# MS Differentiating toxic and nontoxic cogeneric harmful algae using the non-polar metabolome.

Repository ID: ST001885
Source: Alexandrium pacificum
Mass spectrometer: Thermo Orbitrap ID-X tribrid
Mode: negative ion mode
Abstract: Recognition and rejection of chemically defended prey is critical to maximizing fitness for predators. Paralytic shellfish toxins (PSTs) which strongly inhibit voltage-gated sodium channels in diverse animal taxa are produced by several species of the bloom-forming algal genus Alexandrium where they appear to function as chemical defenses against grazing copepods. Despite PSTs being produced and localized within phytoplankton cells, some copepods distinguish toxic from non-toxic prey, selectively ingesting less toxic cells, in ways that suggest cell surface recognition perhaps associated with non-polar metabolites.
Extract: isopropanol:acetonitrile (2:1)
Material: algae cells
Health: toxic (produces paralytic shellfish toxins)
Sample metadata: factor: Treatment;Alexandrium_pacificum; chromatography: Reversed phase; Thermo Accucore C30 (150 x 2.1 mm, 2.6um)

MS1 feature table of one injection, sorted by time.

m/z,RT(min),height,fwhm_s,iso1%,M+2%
732.623,3.63,2.3e5,3,-,-
624.565,3.64,6.9e5,12,-,-
804.584,3.64,5.2e5,3,-,-
696.542,3.64,2.9e5,4,-,-
919.761,3.64,2.4e5,10,-,-
440.419,3.65,8.0e5,12,-,-
895.688,3.65,2.5e5,6,-,-
949.772,3.65,2.2e5,4,-,-
864.666,3.65,2.1e5,15,-,-
537.348,3.66,1.3e6,4,23,-
592.539,3.66,8.4e5,11,-,-
667.588,3.66,7.9e5,10,-,-
867.530,3.66,4.8e5,4,62,-
696.623,3.66,3.5e5,13,-,-
550.493,3.66,3.3e5,6,-,-
706.644,3.66,2.9e5,11,-,-
833.724,3.66,2.9e5,4,-,-
639.593,3.66,2.7e5,9,-,-
935.720,3.66,2.7e5,12,-,-
807.708,3.66,2.6e5,12,-,-
639.520,3.66,2.1e5,9,-,-
933.704,3.66,2.0e5,12,-,-
623.562,3.67,1.8e6,11,-,-
661.577,3.67,1.2e6,9,48,-
523.474,3.67,1.2e6,9,42,-
492.342,3.67,1.0e6,3,27,-
791.677,3.67,1.0e6,12,-,-
723.465,3.67,9.1e5,3,45,-
791.641,3.67,8.3e5,12,56,-
805.656,3.67,7.5e5,12,61,-
703.624,3.67,7.4e5,9,-,-
650.617,3.67,7.0e5,12,-,-
722.602,3.67,6.9e5,12,-,-
809.652,3.67,6.9e5,12,34,-
819.672,3.67,6.6e5,9,-,-
701.500,3.67,6.5e5,16,-,-
823.667,3.67,6.1e5,9,68,-
567.526,3.67,5.9e5,7,-,-
633.582,3.67,5.8e5,7,-,-
997.519,3.67,5.8e5,3,-,-
